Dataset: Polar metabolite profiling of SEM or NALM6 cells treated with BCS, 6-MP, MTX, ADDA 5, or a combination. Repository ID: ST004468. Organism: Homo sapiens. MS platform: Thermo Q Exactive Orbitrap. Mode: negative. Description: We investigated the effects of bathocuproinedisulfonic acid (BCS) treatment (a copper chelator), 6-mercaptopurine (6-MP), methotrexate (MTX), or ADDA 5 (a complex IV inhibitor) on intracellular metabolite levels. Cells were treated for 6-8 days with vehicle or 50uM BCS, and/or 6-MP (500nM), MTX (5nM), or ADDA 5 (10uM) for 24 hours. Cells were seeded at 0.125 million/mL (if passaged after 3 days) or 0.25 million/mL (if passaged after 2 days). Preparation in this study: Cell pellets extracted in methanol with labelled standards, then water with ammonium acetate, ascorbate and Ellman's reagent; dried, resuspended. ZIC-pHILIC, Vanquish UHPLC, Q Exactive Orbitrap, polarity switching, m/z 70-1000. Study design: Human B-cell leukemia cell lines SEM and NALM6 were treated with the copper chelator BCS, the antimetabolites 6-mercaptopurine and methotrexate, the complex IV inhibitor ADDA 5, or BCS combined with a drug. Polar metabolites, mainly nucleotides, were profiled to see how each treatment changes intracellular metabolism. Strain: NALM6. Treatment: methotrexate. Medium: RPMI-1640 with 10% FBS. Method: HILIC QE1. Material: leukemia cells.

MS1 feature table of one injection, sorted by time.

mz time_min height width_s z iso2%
456.025 8.07 1.1e6 8 - -
141.019 8.07 1.1e6 29 - -
258.985 8.07 1.1e6 6 - -
259.985 8.07 1.1e6 14 - -
281.471 8.07 9.9e5 8 - -
379.053 8.07 9.4e5 8 1 -
231.051 8.07 6.8e5 6 - -
271.005 8.07 6.4e5 12 - -
233.067 8.07 6.0e5 6 - -
309.916 8.07 5.9e5 5 - -
393.080 8.07 5.6e5 6 - -
396.971 8.07 5.5e5 10 - -
274.057 8.07 5.4e5 5 - -
226.013 8.07 5.2e5 6 - -
431.077 8.07 5.0e5 5 - -
291.009 8.07 4.5e5 5 - -
319.048 8.07 4.4e5 5 - -
332.063 8.07 4.4e5 6 - -
287.041 8.07 3.9e5 5 - -
265.021 8.07 3.8e5 5 - -
259.476 8.07 3.7e5 5 - -
374.054 8.07 3.6e5 6 - -
304.463 8.07 3.5e5 5 - -
426.955 8.07 3.4e5 5 - -
390.049 8.07 3.2e5 5 - -
175.008 8.09 3.5e6 5 - -
389.034 8.09 4.3e5 12 - -
332.076 8.09 3.9e5 5 - -
571.054 8.09 3.8e5 22 - -
395.083 8.09 3.8e5 5 - -
496.095 8.09 3.5e5 5 - -
382.063 8.09 3.5e5 5 - -
387.039 8.09 3.4e5 12 - -
397.111 8.09 3.3e5 5 - -
255.063 8.12 6.4e5 5 - -
229.959 8.12 4.4e5 5 - -
291.036 8.12 3.5e5 5 - -
350.049 8.12 3.2e5 8 - -
175.087 8.15 5.5e6 18 - -
71.014 8.15 3.6e6 19 - -
175.005 8.15 2.4e6 18 - -
83.014 8.15 1.7e6 14 - -
265.021 8.15 6.6e5 5 - -
360.094 8.15 3.9e5 5 - -
229.987 8.15 3.6e5 5 - -
365.037 8.17 2.4e6 10 1 -
406.009 8.17 1.7e6 4 - -
231.062 8.17 1.3e6 4 1 -
266.089 8.17 1.2e6 11 - -
86.001 8.17 1.1e6 14 - -
263.002 8.17 1.0e6 13 1 -
570.998 8.17 8.7e5 13 1 5
357.028 8.17 5.0e5 5 - -
267.092 8.17 4.5e5 5 - -
457.028 8.17 4.4e5 5 - -
394.985 8.17 4.2e5 5 - -
254.982 8.17 4.1e5 5 - -
304.463 8.17 3.7e5 5 - -
361.101 8.17 3.3e5 5 - -
332.076 8.17 3.2e5 5 - -
374.043 8.20 3.8e6 5 - -
175.010 8.20 3.8e6 10 3 -
303.466 8.20 2.5e6 16 2 -
409.099 8.20 1.3e6 7 - -
259.978 8.20 9.3e5 11 - -
91.728 8.20 6.5e5 18 - -
342.058 8.20 6.1e5 6 - -
293.176 8.20 6.0e5 5 - -
354.996 8.20 6.0e5 8 1 -
281.471 8.20 5.9e5 5 - -
375.015 8.20 5.4e5 5 - -
276.988 8.20 4.7e5 6 - -
317.052 8.20 4.5e5 5 - -
235.046 8.20 4.3e5 5 - -
291.073 8.20 4.2e5 5 - -
276.073 8.20 4.0e5 5 - -
242.177 8.20 4.0e5 5 - -
595.921 8.20 3.9e5 5 - -
350.073 8.20 3.9e5 5 - -
256.237 8.20 3.6e5 5 - -
386.067 8.20 3.4e5 5 - -
176.107 8.23 1.4e6 8 - -
109.041 8.23 1.0e6 8 - -
351.080 8.23 4.1e5 5 - -
392.053 8.23 3.9e5 5 - -
360.047 8.26 4.0e6 8 - -
365.037 8.26 3.5e6 6 - -
208.986 8.26 3.5e6 26 - -
211.002 8.26 3.4e6 24 - -
245.972 8.26 3.4e6 5 - -
233.030 8.26 3.0e6 4 - -
253.002 8.26 3.0e6 4 - -
347.026 8.26 2.3e6 6 - -
333.047 8.26 2.1e6 4 - -
173.953 8.26 1.5e6 8 - -
349.042 8.26 1.1e6 7 - -
273.026 8.26 9.4e5 5 - -
319.032 8.26 6.7e5 5 - -
263.041 8.26 6.4e5 5 - -
331.032 8.26 6.3e5 5 - -
275.041 8.26 6.2e5 5 - -
289.021 8.26 6.0e5 5 - -
303.036 8.26 5.9e5 5 - -
231.051 8.26 5.9e5 8 - -
390.037 8.26 5.7e5 5 - -
332.063 8.26 5.4e5 5 - -
254.982 8.26 5.4e5 5 - -
293.052 8.26 5.4e5 8 - -
272.041 8.26 5.3e5 5 - -
437.107 8.26 5.2e5 5 - -
351.013 8.26 4.9e5 6 - -
372.031 8.26 4.7e5 5 - -
230.068 8.26 4.7e5 5 - -
261.967 8.26 4.5e5 6 - -
231.015 8.26 4.4e5 6 - -
257.031 8.26 4.3e5 5 - -
260.993 8.26 4.3e5 5 - -
301.021 8.26 4.2e5 5 - -
338.092 8.26 4.1e5 5 - -
275.005 8.26 4.1e5 5 - -
287.041 8.26 4.0e5 5 - -
357.027 8.26 3.9e5 5 - -
295.068 8.26 3.7e5 5 - -
230.031 8.26 3.7e5 6 - -
349.061 8.26 3.2e5 5 - -
175.041 8.28 2.9e6 16 - -
189.004 8.28 2.0e6 19 - -
157.014 8.28 1.9e6 19 - -
144.006 8.28 1.3e6 8 - -
212.999 8.28 1.3e6 22 - -
124.988 8.28 1.1e6 11 - -
144.002 8.28 1.1e6 13 - -
131.035 8.28 1.1e6 22 - -
330.047 8.28 7.6e5 6 - -
235.046 8.28 5.1e5 5 - -
535.029 8.28 4.7e5 5 - -
272.090 8.28 4.6e5 5 - -
403.969 8.28 4.5e5 5 - -
271.057 8.28 4.3e5 5 - -
306.986 8.31 5.5e6 8 - -
327.048 8.31 4.5e6 12 1 -
353.993 8.31 3.5e6 6 - -
396.960 8.31 2.7e6 8 - -
375.003 8.31 2.6e6 3 - -
389.014 8.31 1.9e6 13 - -
337.090 8.31 1.8e6 7 - -
393.049 8.31 1.8e6 5 - -
175.051 8.31 1.7e6 8 - -
432.061 8.31 1.5e6 8 1 -
234.992 8.31 1.5e6 3 - -
197.003 8.31 1.2e6 46 - -
393.014 8.31 1.1e6 13 - -
361.049 8.31 9.9e5 4 - -
245.031 8.31 9.5e5 6 - -
437.021 8.31 8.6e5 5 - -
348.058 8.31 8.0e5 13 - -
291.072 8.31 6.8e5 5 - -
396.972 8.31 6.2e5 5 - -
111.020 8.31 5.6e5 10 - -
308.982 8.31 5.4e5 6 - -
317.053 8.31 5.0e5 5 - -
459.088 8.31 4.9e5 5 - -
407.012 8.31 4.8e5 5 - -
374.054 8.31 4.8e5 5 - -
347.042 8.31 4.4e5 5 - -
505.067 8.31 4.3e5 5 - -
391.089 8.31 4.3e5 20 - -
551.071 8.31 4.1e5 5 - -
476.051 8.31 4.0e5 6 - -
314.052 8.31 3.9e5 5 - -
308.063 8.31 3.9e5 5 - -
445.074 8.31 3.9e5 5 - -
549.058 8.31 3.8e5 5 - -
385.089 8.31 3.8e5 5 - -
423.079 8.31 3.7e5 5 - -
389.054 8.31 3.4e5 5 - -
409.044 8.33 3.7e5 6 - -
254.992 8.34 5.6e5 8 - -
275.014 8.34 4.5e5 16 - -
161.046 8.36 8.3e5 8 - -
172.025 8.36 7.0e5 37 - -
131.046 8.39 2.5e6 14 - -
110.991 8.39 1.3e6 8 - -
168.013 8.39 1.0e6 45 - -
350.975 8.39 9.7e5 3 - -
121.041 8.39 9.6e5 5 - -
224.044 8.39 5.4e5 5 - -
229.987 8.39 5.1e5 4 - -
229.959 8.39 4.9e5 5 - -
365.975 8.39 4.0e5 5 - -
265.021 8.39 3.8e5 5 - -
535.076 8.39 3.7e5 5 - -
174.962 8.44 1.6e6 8 - -
244.059 8.47 1.6e6 5 - -
214.985 8.47 4.9e5 30 - -
385.063 8.49 3.0e6 10 - -
247.046 8.50 2.9e6 9 1 -
365.037 8.50 2.6e6 3 1 -
321.047 8.50 2.3e6 19 1 -
175.008 8.50 2.2e6 5 - -
152.060 8.50 2.2e6 14 - -
189.004 8.50 2.2e6 6 - -
323.063 8.50 1.9e6 10 - -
219.051 8.50 1.9e6 13 - -
550.119 8.50 1.8e6 8 - -
358.091 8.50 1.8e6 9 1 -
406.009 8.50 1.8e6 8 1 1
233.031 8.50 1.3e6 5 - -
141.019 8.50 1.3e6 34 - -
255.063 8.50 1.2e6 13 - -
245.972 8.50 1.2e6 5 - -
217.036 8.50 1.1e6 11 - -
333.047 8.50 1.1e6 4 - -
147.043 8.50 1.1e6 11 - -
292.068 8.50 1.1e6 6 - -
332.063 8.50 1.0e6 4 - -
347.026 8.50 9.8e5 5 - -
185.987 8.50 9.3e5 18 - -
170.010 8.50 9.3e5 37 - -
893.224 8.50 7.6e5 6 - -
153.020 8.50 7.1e5 24 - -
183.013 8.50 6.7e5 30 - -
327.034 8.50 6.6e5 5 - -
210.983 8.50 6.2e5 8 - -
273.026 8.50 5.9e5 4 - -
505.145 8.50 5.9e5 10 - -
134.049 8.50 5.8e5 8 - -
319.079 8.50 5.8e5 8 - -
159.030 8.50 5.7e5 30 - -
295.067 8.50 4.6e5 5 - -
262.057 8.50 3.7e5 12 - -
256.047 8.50 3.7e5 5 - -
382.025 8.50 3.7e5 5 - -
291.036 8.50 3.7e5 5 - -
228.052 8.50 3.5e5 4 - -
379.089 8.50 3.3e5 8 - -
235.046 8.50 3.2e5 8 - -
568.130 8.52 3.3e5 8 - -
146.052 8.55 1.2e6 10 - -
146.054 8.55 6.2e5 10 - -
386.066 8.55 3.9e5 10 - -
118.015 8.55 3.9e5 27 - -
131.024 8.55 3.9e5 6 - -
96.970 8.58 5.8e6 26 - -
214.049 8.58 4.7e6 16 - -
396.999 8.58 4.0e6 8 1 1
305.052 8.58 3.7e6 8 1 -
381.982 8.58 3.2e6 4 1 11
74.025 8.58 2.7e6 10 - -
244.059 8.58 2.6e6 9 - -
104.035 8.58 2.3e6 13 - -
229.977 8.58 2.2e6 5 - -
573.031 8.58 2.0e6 7 1 -
344.060 8.58 2.0e6 10 - -
168.028 8.58 1.9e6 18 - -
146.040 8.58 1.6e6 6 - -
161.009 8.58 1.5e6 27 - -
329.112 8.58 1.2e6 8 1 -
262.018 8.58 1.1e6 4 - -
125.024 8.58 9.9e5 26 - -
278.999 8.58 8.4e5 4 - -
187.025 8.58 7.9e5 5 - -
374.086 8.58 7.8e5 3 - -
382.966 8.58 7.6e5 3 - -
353.009 8.58 7.6e5 5 - -
390.082 8.58 7.3e5 11 - -
201.021 8.58 7.2e5 6 - -
339.058 8.58 7.0e5 13 1 -
589.026 8.58 6.6e5 4 1 -
317.032 8.58 6.5e5 3 - -
86.025 8.58 6.5e5 35 - -
175.041 8.58 5.6e5 6 - -
203.020 8.58 5.6e5 5 - -
152.012 8.58 5.2e5 21 - -
199.025 8.58 5.1e5 24 - -
108.043 8.58 5.1e5 10 - -
206.031 8.58 5.1e5 19 - -
338.074 8.58 5.1e5 4 - -
287.041 8.58 5.1e5 3 - -
259.046 8.58 5.0e5 3 - -
122.985 8.58 4.8e5 21 - -
389.035 8.58 4.8e5 3 - -
228.064 8.58 4.8e5 10 - -
272.090 8.58 4.8e5 3 - -
276.988 8.58 4.6e5 5 - -
184.025 8.58 4.4e5 5 - -
334.077 8.58 4.1e5 12 - -
230.068 8.58 3.7e5 4 - -
208.046 8.58 3.7e5 6 - -
234.992 8.58 3.6e5 5 - -
319.049 8.58 3.2e5 8 - -
78.959 8.60 7.3e5 19 - -
99.020 8.60 3.2e5 24 - -
366.068 8.63 1.4e6 3 1 -
294.084 8.63 9.1e5 3 - -
315.082 8.63 6.0e5 12 - -
108.022 8.63 5.2e5 29 - -
580.066 8.63 4.8e5 11 - -
139.994 8.63 4.6e5 27 - -
261.023 8.63 4.5e5 3 - -
351.094 8.63 4.1e5 9 - -
242.080 8.63 4.0e5 7 - -
225.065 8.63 4.0e5 4 - -
291.009 8.63 3.8e5 10 - -
347.043 8.63 3.6e5 7 - -
267.072 8.63 3.5e5 4 - -
322.078 8.63 3.5e5 16 - -
112.004 8.63 3.4e5 6 - -
216.052 8.63 3.3e5 29 - -
362.993 8.63 3.2e5 7 - -
343.092 8.70 3.2e5 5 - -
261.073 8.71 4.1e6 4 1 -
168.043 8.71 3.6e6 22 - -
249.062 8.71 3.3e6 4 1 -
175.033 8.71 3.2e6 6 - -
409.044 8.71 2.8e6 3 1 -
427.055 8.71 2.7e6 3 - -
331.072 8.71 2.3e6 5 1 9
323.063 8.71 2.3e6 4 1 -
320.063 8.71 2.3e6 12 1 -
138.986 8.71 2.2e6 16 - -
247.046 8.71 1.9e6 4 1 -
534.124 8.71 1.9e6 4 1 -
373.040 8.71 1.7e6 4 - -
175.035 8.71 1.6e6 6 - -
351.058 8.71 1.5e6 3 - -
302.052 8.71 1.3e6 12 - -
151.051 8.71 1.2e6 21 - -
393.050 8.71 1.2e6 3 - -
364.992 8.71 1.1e6 4 1 -
174.041 8.71 1.0e6 32 - -
292.068 8.71 9.7e5 5 - -
409.100 8.71 9.6e5 5 - -
181.062 8.71 9.5e5 16 - -
167.005 8.71 8.8e5 26 - -
332.063 8.71 8.7e5 5 1 -
408.060 8.71 8.6e5 5 - -
276.073 8.71 8.5e5 3 - -
290.991 8.71 8.4e5 5 - -
172.958 8.71 7.9e5 13 - -
255.063 8.71 7.8e5 3 - -
229.986 8.71 7.5e5 3 - -
300.050 8.71 7.3e5 11 - -
365.037 8.71 7.2e5 3 - -
265.057 8.71 6.4e5 5 - -
363.038 8.71 6.4e5 4 - -
163.052 8.71 6.1e5 21 - -
408.048 8.71 6.0e5 4 - -
261.062 8.71 6.0e5 15 - -
426.938 8.71 5.8e5 6 1 -
337.999 8.71 5.5e5 8 1 -
352.014 8.71 5.3e5 8 - -
426.058 8.71 5.3e5 4 - -
211.073 8.71 5.2e5 13 - -
197.977 8.71 5.2e5 14 - -
335.965 8.71 5.1e5 8 - -
534.959 8.71 4.9e5 5 - -
477.071 8.71 4.9e5 4 - -
308.024 8.71 4.8e5 8 - -
381.049 8.71 4.8e5 3 - -
154.981 8.71 4.6e5 29 - -
614.144 8.71 4.5e5 13 1 -
330.047 8.71 4.5e5 11 1 -
405.069 8.71 4.4e5 4 - -
248.078 8.71 4.4e5 3 - -
171.030 8.71 4.3e5 19 - -
228.052 8.71 4.0e5 4 - -
201.052 8.71 4.0e5 18 - -
295.068 8.71 3.9e5 3 - -
229.036 8.71 3.8e5 12 - -
379.034 8.71 3.7e5 4 - -
164.036 8.71 3.6e5 22 - -
242.177 8.71 3.6e5 12 - -
240.052 8.71 3.5e5 16 - -
207.051 8.71 3.5e5 19 - -
161.036 8.71 3.5e5 34 - -
426.071 8.71 3.5e5 3 - -
218.067 8.71 3.4e5 8 - -
390.050 8.71 3.3e5 4 1 107
303.037 8.71 3.2e5 8 - -
291.073 8.71 3.2e5 5 - -
123.015 8.71 3.2e5 19 - -
116.983 8.74 4.0e5 13 - -
118.051 8.76 2.0e6 13 - -
327.048 8.76 1.9e6 12 - -
335.063 8.76 6.5e5 12 - -
225.052 8.76 5.0e5 8 - -
153.990 8.76 3.9e5 13 - -
96.978 8.76 3.4e5 14 - -
225.034 8.76 3.3e5 5 - -
137.041 8.79 2.1e6 13 - -
88.041 8.79 1.1e6 11 - -
83.025 8.79 7.5e5 37 - -
686.122 8.79 5.9e5 11 - -
325.998 8.79 5.1e5 11 - -
95.980 8.79 4.9e5 10 - -
102.020 8.79 4.5e5 30 - -
153.067 8.79 4.3e5 19 - -
96.009 8.79 3.5e5 10 - -
251.526 8.79 3.4e5 5 - -
